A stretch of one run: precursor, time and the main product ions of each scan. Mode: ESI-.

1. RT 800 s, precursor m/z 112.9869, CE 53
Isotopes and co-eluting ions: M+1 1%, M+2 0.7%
[68.9958, 1.000]

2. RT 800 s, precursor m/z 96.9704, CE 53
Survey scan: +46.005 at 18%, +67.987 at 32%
[96.9707, 0.074]
[79.9578, 0.044]
[78.9594, 1.000]

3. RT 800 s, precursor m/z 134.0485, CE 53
[134.0489, 1.000]
[116.0085, 0.380]
[107.1362, 0.210]
[107.0378, 0.474]
[92.0265, 0.220]
[91.9924, 0.481]
[74.9310, 0.229]
[72.0175, 0.316]
[70.0967, 0.173]
[65.0145, 0.221]

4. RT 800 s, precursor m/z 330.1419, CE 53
[91.9940, 0.126]
[91.9891, 0.135]
[90.9235, 0.123]
[61.9883, 1.000]

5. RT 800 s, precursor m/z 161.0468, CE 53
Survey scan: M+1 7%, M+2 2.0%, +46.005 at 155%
[104.1778, 0.776]
[91.9922, 1.000]
[73.0296, 0.858]
[69.9534, 0.811]
[61.7547, 0.710]
[59.7590, 0.874]
[59.5701, 0.675]

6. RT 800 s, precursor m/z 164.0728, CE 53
[142.1675, 0.495]
[91.9941, 0.832]
[91.9883, 1.000]
[87.2506, 0.448]
[71.5059, 0.366]
[69.1660, 0.425]
[66.8751, 0.434]

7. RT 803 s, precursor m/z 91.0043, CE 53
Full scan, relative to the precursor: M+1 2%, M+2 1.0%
[66.0479, 0.964]
[56.5371, 1.000]
[54.9470, 0.992]
[54.0680, 0.801]

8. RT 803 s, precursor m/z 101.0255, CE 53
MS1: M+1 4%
[101.0254, 0.619]
[91.9912, 0.482]
[91.0061, 0.397]
[80.0651, 0.415]
[79.9688, 0.368]
[77.0380, 0.410]
[73.0298, 1.000]
[59.0138, 0.980]

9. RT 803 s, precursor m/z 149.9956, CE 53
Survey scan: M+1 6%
[149.9953, 0.331]
[91.9891, 1.000]
[87.2768, 0.290]
[84.5443, 0.278]
[55.7751, 0.235]
[55.4092, 0.262]
[52.2180, 0.240]

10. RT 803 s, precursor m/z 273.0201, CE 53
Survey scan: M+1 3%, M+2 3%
[266.3300, 0.095]
[254.1278, 0.095]
[195.1185, 0.099]
[193.8358, 0.108]
[112.9868, 0.174]
[102.8517, 0.097]
[91.9892, 0.407]
[90.0255, 0.091]
[89.0252, 0.370]
[68.9958, 1.000]

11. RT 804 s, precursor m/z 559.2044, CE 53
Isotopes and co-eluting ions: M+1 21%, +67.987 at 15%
[302.1023, 0.049]
[242.0812, 0.062]
[168.0440, 0.058]
[78.9595, 1.000]

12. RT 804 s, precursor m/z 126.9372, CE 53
[119.9949, 0.477]
[82.9469, 1.000]
[60.9244, 0.355]
[59.9950, 0.377]

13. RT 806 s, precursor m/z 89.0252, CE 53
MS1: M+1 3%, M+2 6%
[89.0251, 1.000]
[71.0140, 0.029]
[63.1964, 0.015]
[57.0158, 0.014]
[53.1480, 0.013]
[52.3565, 0.013]
[51.7743, 0.018]

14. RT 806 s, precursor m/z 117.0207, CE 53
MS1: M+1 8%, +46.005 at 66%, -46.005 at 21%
[117.0213, 0.305]
[104.0848, 0.079]
[91.9898, 0.220]
[73.0297, 1.000]

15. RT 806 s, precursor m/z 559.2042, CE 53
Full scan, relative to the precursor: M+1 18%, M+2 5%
[242.0809, 0.060]
[168.0441, 0.070]
[91.9911, 0.056]
[78.9594, 1.000]

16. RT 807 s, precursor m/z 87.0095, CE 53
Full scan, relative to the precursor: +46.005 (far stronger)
[87.0094, 1.000]
[61.4745, 0.527]
[53.9740, 0.558]
[53.1849, 0.538]

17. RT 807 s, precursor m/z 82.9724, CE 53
[77.4054, 0.842]
[62.6981, 1.000]
[55.8809, 0.900]

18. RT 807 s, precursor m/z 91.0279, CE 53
[78.8532, 0.993]
[71.7868, 1.000]
[50.7536, 0.920]

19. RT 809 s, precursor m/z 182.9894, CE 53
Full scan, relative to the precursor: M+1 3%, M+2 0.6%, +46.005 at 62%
[112.9870, 0.220]
[68.9958, 1.000]

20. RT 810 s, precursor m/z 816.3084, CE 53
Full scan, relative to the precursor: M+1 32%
[242.0800, 0.096]
[168.0446, 0.052]
[78.9594, 1.000]

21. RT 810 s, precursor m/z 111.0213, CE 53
[111.0213, 0.590]
[91.9919, 0.596]
[78.9594, 1.000]
[58.0892, 0.318]

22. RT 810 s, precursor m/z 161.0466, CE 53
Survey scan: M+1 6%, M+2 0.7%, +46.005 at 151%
[124.7344, 0.844]
[120.1238, 0.846]
[111.5563, 0.842]
[99.2778, 0.870]
[84.7273, 0.815]
[83.3048, 1.000]
[69.9861, 0.785]

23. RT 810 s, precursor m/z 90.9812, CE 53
[82.4134, 0.977]
[65.7431, 0.814]
[62.8127, 0.833]
[57.4165, 1.000]

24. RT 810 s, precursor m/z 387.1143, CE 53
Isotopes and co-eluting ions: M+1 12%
[327.2395, 0.719]
[99.0893, 0.613]
[91.9897, 0.626]
[85.9401, 0.660]
[71.0148, 0.663]
[59.0137, 1.000]

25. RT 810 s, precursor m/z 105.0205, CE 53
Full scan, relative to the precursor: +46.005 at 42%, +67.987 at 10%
[105.0205, 0.342]
[72.9932, 0.153]
[59.0138, 1.000]
[56.9549, 0.145]

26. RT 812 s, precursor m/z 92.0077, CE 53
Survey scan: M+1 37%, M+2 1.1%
[85.0469, 0.914]
[77.8780, 0.833]
[77.0332, 0.860]
[73.8785, 0.808]
[72.9211, 1.000]
[69.0306, 0.750]
[58.9311, 0.793]
[57.0721, 0.729]
[57.0504, 0.769]
[54.0612, 0.728]

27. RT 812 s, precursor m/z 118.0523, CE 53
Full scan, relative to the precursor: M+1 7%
[93.9739, 0.331]
[74.0253, 1.000]
[72.0094, 0.532]
[64.9533, 0.314]

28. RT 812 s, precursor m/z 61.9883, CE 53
[61.9883, 1.000]

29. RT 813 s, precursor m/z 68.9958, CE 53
[57.1426, 1.000]

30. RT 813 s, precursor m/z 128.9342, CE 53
[108.3501, 0.335]
[91.9929, 0.581]
[87.3682, 0.322]
[85.7426, 0.323]
[84.9436, 1.000]
[82.3075, 0.407]
[67.7637, 0.344]
[53.3948, 0.271]
[53.0548, 0.296]

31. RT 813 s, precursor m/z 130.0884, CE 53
[130.0891, 1.000]
[119.6046, 0.540]
[91.9927, 0.727]
[88.0411, 0.908]
[74.7611, 0.511]
[68.6616, 0.513]
[54.5441, 0.490]

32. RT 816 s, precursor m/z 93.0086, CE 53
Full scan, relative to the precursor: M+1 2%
[93.0106, 1.000]
[67.8432, 0.698]
[54.5727, 0.614]

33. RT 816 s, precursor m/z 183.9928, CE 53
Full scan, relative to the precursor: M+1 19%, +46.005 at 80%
[113.9900, 0.236]
[112.9868, 0.120]
[97.9521, 0.101]
[69.9992, 0.479]
[68.9958, 1.000]
[66.0063, 0.087]

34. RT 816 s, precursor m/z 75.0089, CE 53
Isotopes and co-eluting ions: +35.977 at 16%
[75.0091, 1.000]
[53.6682, 0.092]

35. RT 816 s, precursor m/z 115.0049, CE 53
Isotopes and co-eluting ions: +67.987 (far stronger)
[91.9921, 1.000]
[77.9491, 0.430]
[67.8325, 0.511]
[61.7607, 0.455]
[55.4260, 0.406]

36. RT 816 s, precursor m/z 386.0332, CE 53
[239.0580, 0.588]
[146.1519, 0.432]
[96.9748, 0.453]
[91.9937, 1.000]
[87.1113, 0.514]

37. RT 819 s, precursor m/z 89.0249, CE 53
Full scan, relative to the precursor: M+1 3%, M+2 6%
[89.0251, 1.000]
[83.3850, 0.012]
[71.0140, 0.026]
[66.2138, 0.010]

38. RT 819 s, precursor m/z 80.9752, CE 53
[72.3235, 1.000]
[58.6071, 0.837]
[56.8877, 0.791]
[53.5239, 0.790]

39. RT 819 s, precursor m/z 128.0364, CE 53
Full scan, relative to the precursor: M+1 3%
[128.0368, 1.000]
[116.2760, 0.112]
[91.9901, 0.145]
[88.3428, 0.102]
[79.6045, 0.087]
[71.3542, 0.099]
[57.8799, 0.099]
[51.2696, 0.077]

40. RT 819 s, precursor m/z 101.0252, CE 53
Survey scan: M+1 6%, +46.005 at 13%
[97.0698, 0.469]
[91.9927, 1.000]
[73.0299, 0.486]
[59.0138, 0.726]

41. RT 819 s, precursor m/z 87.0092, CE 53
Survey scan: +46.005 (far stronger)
[87.0096, 1.000]
[79.2361, 0.481]
[60.5414, 0.452]
[56.6483, 0.388]
[52.4093, 0.376]

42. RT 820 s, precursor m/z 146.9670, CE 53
[103.6710, 0.042]
[61.9883, 1.000]

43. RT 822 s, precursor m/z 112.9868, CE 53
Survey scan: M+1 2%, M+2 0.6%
[68.9959, 1.000]

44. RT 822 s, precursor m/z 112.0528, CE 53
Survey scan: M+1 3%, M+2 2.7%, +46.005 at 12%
[112.0531, 1.000]
[86.0554, 0.026]
[72.5056, 0.027]
[71.5589, 0.024]
[69.7404, 0.026]
[68.2996, 0.026]
[68.2851, 0.031]
[57.0697, 0.024]
[54.1130, 0.021]
[52.6093, 0.022]

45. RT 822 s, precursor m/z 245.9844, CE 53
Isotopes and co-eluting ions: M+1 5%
[61.9884, 1.000]

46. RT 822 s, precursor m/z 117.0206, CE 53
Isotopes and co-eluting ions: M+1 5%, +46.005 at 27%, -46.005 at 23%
[91.9891, 0.404]
[91.2760, 0.414]
[86.8587, 0.348]
[75.6797, 0.318]
[64.6262, 0.295]
[59.0139, 1.000]
[53.3441, 0.296]

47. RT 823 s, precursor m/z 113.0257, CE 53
[68.9959, 1.000]

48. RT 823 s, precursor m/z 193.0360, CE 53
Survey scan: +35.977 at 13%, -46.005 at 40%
[183.9799, 0.775]
[125.9871, 0.818]
[91.9909, 1.000]
[76.0217, 0.604]
[73.0874, 0.583]

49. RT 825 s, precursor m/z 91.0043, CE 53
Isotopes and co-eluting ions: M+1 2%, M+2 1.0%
[72.3686, 1.000]
[61.4827, 0.764]
[60.3431, 0.697]
[55.7275, 0.753]
[54.1522, 0.679]

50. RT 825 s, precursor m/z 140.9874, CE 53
[127.8691, 0.494]
[127.1710, 0.451]
[91.9931, 1.000]
[71.0544, 0.423]

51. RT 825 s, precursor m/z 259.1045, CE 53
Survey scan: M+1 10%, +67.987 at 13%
[259.1054, 0.941]
[91.9922, 0.738]
[85.1020, 0.471]
[84.0463, 0.585]
[78.9595, 1.000]

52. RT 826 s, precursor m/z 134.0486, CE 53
[134.0487, 1.000]
[116.0088, 0.372]
[107.0376, 0.330]
[91.9912, 0.570]
[83.9148, 0.275]
[73.9958, 0.270]

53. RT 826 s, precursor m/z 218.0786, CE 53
[119.0267, 0.720]
[113.0377, 1.000]
[85.9410, 0.582]
[74.0251, 0.788]

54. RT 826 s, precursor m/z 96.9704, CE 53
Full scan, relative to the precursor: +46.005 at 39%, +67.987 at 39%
[96.9707, 0.071]
[91.9904, 0.051]
[79.9577, 0.048]
[78.9594, 1.000]

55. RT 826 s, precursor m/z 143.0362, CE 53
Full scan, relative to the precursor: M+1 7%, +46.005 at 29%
[139.8693, 0.326]
[100.8924, 0.260]
[97.9890, 0.238]
[91.9922, 0.371]
[91.0793, 0.206]
[87.0064, 0.262]
[78.9595, 1.000]

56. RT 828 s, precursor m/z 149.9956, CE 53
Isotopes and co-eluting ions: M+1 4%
[149.9961, 1.000]
[124.2257, 0.918]
[114.5728, 0.766]
[89.0752, 0.737]
[82.1614, 0.653]
[80.9923, 0.700]
[58.6336, 0.618]

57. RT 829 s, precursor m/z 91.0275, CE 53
[83.1002, 1.000]
[72.6250, 0.750]
[61.5303, 0.787]
[56.5045, 0.850]
[54.0443, 0.768]
[52.6558, 0.865]
[50.6906, 0.801]

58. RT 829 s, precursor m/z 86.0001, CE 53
[86.0003, 1.000]
[81.6753, 0.267]
[81.1447, 0.313]
[58.3345, 0.275]
[53.8233, 0.270]

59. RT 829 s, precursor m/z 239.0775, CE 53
[224.7735, 0.843]
[201.7893, 0.735]
[91.9917, 1.000]
[67.0894, 0.603]

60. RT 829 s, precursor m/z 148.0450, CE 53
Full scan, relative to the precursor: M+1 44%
[139.9187, 0.788]
[122.1508, 0.800]
[91.9914, 1.000]
[78.1080, 0.819]
[68.0984, 0.706]
[68.0940, 0.720]

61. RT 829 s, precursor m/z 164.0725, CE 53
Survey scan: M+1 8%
[91.9889, 1.000]
[66.4281, 0.766]
[61.6619, 0.815]
[55.9089, 0.847]
[53.8252, 0.754]

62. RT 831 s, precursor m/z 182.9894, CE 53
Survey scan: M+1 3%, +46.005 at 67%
[112.9872, 0.245]
[68.9959, 1.000]

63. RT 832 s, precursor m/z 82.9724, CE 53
[54.0126, 0.945]
[53.0335, 1.000]

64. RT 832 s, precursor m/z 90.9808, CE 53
[84.6352, 1.000]
[74.4286, 0.890]
[53.4710, 0.944]
[51.8398, 0.858]

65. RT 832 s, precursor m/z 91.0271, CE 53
[51.0001, 1.000]

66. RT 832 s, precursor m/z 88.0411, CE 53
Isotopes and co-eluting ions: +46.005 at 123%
[88.0412, 1.000]
[78.0876, 0.285]
[64.2530, 0.302]
[56.9472, 0.307]

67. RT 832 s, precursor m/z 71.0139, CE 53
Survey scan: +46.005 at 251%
[71.0139, 1.000]
[53.9701, 0.154]

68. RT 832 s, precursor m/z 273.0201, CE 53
[245.4855, 0.290]
[89.0255, 0.300]
[72.2526, 0.275]
[68.9961, 1.000]
[62.2698, 0.252]
[60.5638, 0.213]
[50.9641, 0.228]

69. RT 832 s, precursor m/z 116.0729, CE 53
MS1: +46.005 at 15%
[116.0727, 1.000]
[113.9668, 0.744]
[84.4697, 0.605]
[83.5080, 0.559]
[79.3134, 0.682]
[73.6623, 0.559]
[56.3366, 0.510]
[52.3352, 0.550]

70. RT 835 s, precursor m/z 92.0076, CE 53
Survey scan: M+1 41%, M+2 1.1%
[62.1176, 1.000]
[55.7296, 0.984]
[53.5892, 0.809]
[50.0503, 0.804]

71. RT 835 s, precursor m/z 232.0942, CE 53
[232.0940, 0.280]
[147.1077, 0.113]
[140.0846, 0.429]
[138.0192, 0.121]
[127.0526, 0.194]
[115.9223, 0.210]
[99.9268, 0.996]
[91.9904, 0.200]
[79.8753, 0.103]
[73.0409, 1.000]

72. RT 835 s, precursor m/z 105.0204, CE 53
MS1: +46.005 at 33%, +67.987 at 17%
[105.0206, 0.212]
[72.9933, 0.150]
[59.0138, 1.000]

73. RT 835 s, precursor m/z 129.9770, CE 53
[91.9921, 0.147]
[61.9884, 1.000]
[52.8377, 0.083]
[52.0854, 0.077]

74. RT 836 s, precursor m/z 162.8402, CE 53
[162.8401, 1.000]
[111.0505, 0.925]
[91.9917, 0.972]
[55.0603, 0.733]

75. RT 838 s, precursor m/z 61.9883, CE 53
[61.9884, 1.000]

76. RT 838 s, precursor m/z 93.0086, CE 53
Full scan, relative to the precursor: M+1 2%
[93.0106, 1.000]
[82.8730, 0.932]
[79.9798, 0.769]
[78.8998, 0.914]

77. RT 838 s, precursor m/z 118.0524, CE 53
[74.0331, 0.180]
[74.0250, 1.000]
[72.0094, 0.334]
[58.0325, 0.189]

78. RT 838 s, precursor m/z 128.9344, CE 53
[92.6307, 0.169]
[91.9926, 0.271]
[84.9436, 1.000]
[60.6237, 0.128]

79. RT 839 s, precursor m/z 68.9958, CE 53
[57.5566, 0.835]
[55.3696, 0.858]
[54.6778, 1.000]
[52.4470, 0.928]
[51.9286, 0.859]

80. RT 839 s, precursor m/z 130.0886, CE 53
[130.0886, 0.153]
[91.9915, 0.111]
[88.0405, 0.117]
[61.9883, 1.000]
[58.9836, 0.064]
[51.0479, 0.069]

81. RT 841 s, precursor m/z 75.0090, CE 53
[75.0089, 1.000]
[74.2894, 0.100]

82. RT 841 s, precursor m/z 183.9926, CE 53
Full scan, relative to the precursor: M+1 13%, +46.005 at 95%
[129.9189, 0.073]
[113.9902, 0.162]
[112.9870, 0.105]
[91.9892, 0.112]
[75.9182, 0.061]
[69.9992, 0.455]
[68.9958, 1.000]
[66.9513, 0.066]

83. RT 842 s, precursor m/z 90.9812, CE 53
[58.7022, 0.802]
[53.4733, 1.000]
[51.3147, 0.924]
[50.0169, 0.885]

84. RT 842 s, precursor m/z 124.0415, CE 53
[124.0418, 1.000]
[91.9907, 0.462]
[66.0349, 0.330]
[52.0331, 0.270]

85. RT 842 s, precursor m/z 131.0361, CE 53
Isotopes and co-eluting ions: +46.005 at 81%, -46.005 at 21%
[91.9937, 1.000]
[88.0787, 0.717]
[79.1048, 0.584]
[56.9454, 0.645]

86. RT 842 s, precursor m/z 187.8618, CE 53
[159.8802, 0.468]
[141.8695, 0.494]
[91.9902, 0.273]
[65.9986, 0.138]
[64.9370, 0.129]
[61.9884, 1.000]

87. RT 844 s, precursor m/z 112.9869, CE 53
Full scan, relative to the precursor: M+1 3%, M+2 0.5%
[68.9959, 1.000]

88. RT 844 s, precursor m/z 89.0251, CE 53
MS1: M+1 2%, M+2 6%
[89.0251, 1.000]
[86.7266, 0.013]
[75.4203, 0.011]
[71.0142, 0.018]
[64.4747, 0.011]
[54.7518, 0.011]
[51.8972, 0.011]

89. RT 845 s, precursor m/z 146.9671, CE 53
[61.9884, 1.000]

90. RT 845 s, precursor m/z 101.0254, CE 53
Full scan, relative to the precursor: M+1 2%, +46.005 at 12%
[83.8283, 0.443]
[73.0297, 0.832]
[65.8247, 0.512]
[65.7465, 0.413]
[65.7087, 0.430]
[59.0136, 1.000]
[54.7271, 0.426]

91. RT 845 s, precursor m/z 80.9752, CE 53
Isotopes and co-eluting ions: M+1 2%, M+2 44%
[72.5275, 0.953]
[67.4662, 0.887]
[64.4045, 0.987]
[54.5560, 0.893]
[54.4353, 1.000]
[54.2651, 0.992]

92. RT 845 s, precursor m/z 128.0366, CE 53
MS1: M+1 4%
[128.0368, 1.000]
[112.7905, 0.103]
[91.9919, 0.115]
[86.7216, 0.103]
[77.7423, 0.095]
[73.5180, 0.107]
[63.7835, 0.083]
[55.2389, 0.081]

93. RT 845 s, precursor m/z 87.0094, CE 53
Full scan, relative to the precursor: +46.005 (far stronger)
[87.0093, 1.000]
[61.5422, 0.306]
[59.1314, 0.318]

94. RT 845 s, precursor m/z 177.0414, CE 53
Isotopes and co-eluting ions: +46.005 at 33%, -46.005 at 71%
[141.5048, 0.461]
[123.8803, 0.557]
[120.6610, 0.476]
[94.5033, 0.491]
[91.9924, 1.000]
[89.3705, 0.439]
[65.8899, 0.393]
[55.6805, 0.361]

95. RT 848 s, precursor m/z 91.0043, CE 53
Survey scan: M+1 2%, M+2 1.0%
[85.8642, 1.000]
[77.1094, 0.975]
[69.0649, 0.908]

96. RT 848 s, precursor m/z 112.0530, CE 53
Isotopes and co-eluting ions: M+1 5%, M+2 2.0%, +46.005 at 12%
[112.0531, 1.000]
[107.5868, 0.023]
[104.7917, 0.025]
[96.1737, 0.023]
[92.8544, 0.022]
[91.9901, 0.029]
[91.3256, 0.021]
[71.2955, 0.022]
[64.0207, 0.027]
[52.3562, 0.021]

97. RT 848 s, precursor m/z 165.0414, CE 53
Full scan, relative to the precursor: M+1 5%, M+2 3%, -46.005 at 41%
[165.0423, 0.323]
[111.8565, 0.290]
[96.9707, 0.353]
[96.9609, 0.418]
[91.9935, 0.442]
[78.9594, 1.000]
[76.9581, 0.287]
[75.0090, 0.562]

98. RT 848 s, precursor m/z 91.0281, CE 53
[69.5794, 0.973]
[63.6651, 0.983]
[57.7957, 1.000]

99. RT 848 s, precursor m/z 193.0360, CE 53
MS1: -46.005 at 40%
[176.1516, 0.858]
[168.1180, 0.761]
[91.9945, 1.000]
[91.9895, 0.919]
[84.8653, 0.761]
[65.9540, 0.607]
[62.0746, 0.680]

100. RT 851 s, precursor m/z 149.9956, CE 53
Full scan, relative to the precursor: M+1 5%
[149.9965, 0.786]
[146.0056, 0.525]
[91.9909, 1.000]
[86.9384, 0.437]

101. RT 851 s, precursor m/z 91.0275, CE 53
[88.3731, 1.000]
[71.6406, 0.905]
[60.8135, 0.863]
[59.2986, 0.793]
[59.0976, 0.787]
[58.7437, 0.734]
[58.1949, 0.854]
[51.5610, 0.700]

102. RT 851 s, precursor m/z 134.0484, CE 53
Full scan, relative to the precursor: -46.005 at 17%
[134.0489, 1.000]
[116.0093, 0.273]
[107.0378, 0.341]
[91.9908, 0.243]
[72.0177, 0.221]

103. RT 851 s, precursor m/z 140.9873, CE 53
[98.8033, 1.000]
[94.0492, 0.841]
[78.2187, 0.881]
[70.8690, 0.758]
[61.0985, 0.877]
[57.9690, 0.820]
[53.7276, 0.820]
[51.5010, 0.754]
[50.3540, 0.762]

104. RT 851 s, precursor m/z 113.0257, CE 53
[68.9959, 1.000]

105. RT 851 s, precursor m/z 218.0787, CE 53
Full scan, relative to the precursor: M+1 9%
[142.3711, 0.669]
[102.6560, 0.708]
[91.9930, 0.671]
[73.0410, 1.000]
[67.5937, 0.641]
[65.7607, 0.652]
[63.3812, 0.661]
[61.9882, 0.770]
[58.5991, 0.602]
[53.7771, 0.617]

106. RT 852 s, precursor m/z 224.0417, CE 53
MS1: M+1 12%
[135.8145, 0.094]
[130.2498, 0.089]
[121.1712, 0.100]
[91.9908, 0.237]
[87.4547, 0.095]
[81.3949, 0.097]
[78.7838, 0.089]
[61.9883, 1.000]
[55.5351, 0.078]

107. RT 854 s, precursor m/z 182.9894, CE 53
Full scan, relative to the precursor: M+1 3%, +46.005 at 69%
[112.9871, 0.254]
[68.9959, 1.000]

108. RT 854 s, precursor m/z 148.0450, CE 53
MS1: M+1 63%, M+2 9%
[131.5816, 0.507]
[126.4119, 0.548]
[111.4958, 0.460]
[91.9895, 1.000]
[58.8274, 0.405]
[58.1722, 0.442]
[55.3048, 0.399]
[53.0196, 0.387]

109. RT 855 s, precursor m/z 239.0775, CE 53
[230.6247, 0.924]
[114.3614, 1.000]
[73.5838, 0.796]
[57.2042, 0.708]

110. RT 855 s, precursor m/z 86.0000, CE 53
[86.0003, 1.000]
[67.4825, 0.188]
[54.1453, 0.186]

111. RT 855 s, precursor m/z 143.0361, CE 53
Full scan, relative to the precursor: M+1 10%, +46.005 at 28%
[120.8021, 0.481]
[99.2132, 0.587]
[78.9596, 1.000]
[72.5252, 0.462]
[71.0141, 0.804]
[70.4785, 0.414]
[69.0012, 0.484]
[67.1217, 0.422]
[57.4019, 0.452]

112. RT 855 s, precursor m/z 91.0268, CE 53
[68.5553, 0.876]
[63.7517, 0.918]
[61.3824, 1.000]
[56.4963, 0.998]
[55.2436, 0.867]

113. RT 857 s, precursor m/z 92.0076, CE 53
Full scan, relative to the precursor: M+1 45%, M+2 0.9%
[73.4221, 1.000]
[70.9330, 0.815]
[55.2618, 0.920]
[50.3779, 0.889]

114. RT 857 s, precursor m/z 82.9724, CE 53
[59.2931, 1.000]
[51.1918, 0.951]
[50.5221, 0.899]

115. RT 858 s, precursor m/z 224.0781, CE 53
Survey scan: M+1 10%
[181.8183, 0.064]
[162.1506, 0.050]
[157.8420, 0.059]
[91.9916, 0.332]
[61.9883, 1.000]
[60.0848, 0.046]

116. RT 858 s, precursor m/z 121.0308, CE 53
[121.0310, 1.000]
[112.1954, 0.363]
[91.9914, 0.568]
[66.4794, 0.273]
[64.3621, 0.325]
[57.2556, 0.293]

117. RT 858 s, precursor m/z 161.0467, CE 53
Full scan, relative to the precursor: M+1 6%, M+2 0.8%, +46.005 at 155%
[116.9040, 0.806]
[91.9897, 1.000]
[90.8679, 0.725]
[81.0025, 0.728]
[69.0273, 0.691]
[52.0119, 0.681]

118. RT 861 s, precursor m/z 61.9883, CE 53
[61.9884, 1.000]

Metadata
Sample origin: Mus musculus
Mass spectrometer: Thermo Q Exactive Orbitrap
Study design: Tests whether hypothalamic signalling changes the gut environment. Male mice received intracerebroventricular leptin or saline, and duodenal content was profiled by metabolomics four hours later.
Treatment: vehicle (saline)
Material: duodenum intestinal content
Time: 4 h after injection
Sample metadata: chromatography: HILIC; Merck SeQuant ZIC-HILIC (150 x 2.1 mm, 5 µm); treatment group: Vehicle
Title: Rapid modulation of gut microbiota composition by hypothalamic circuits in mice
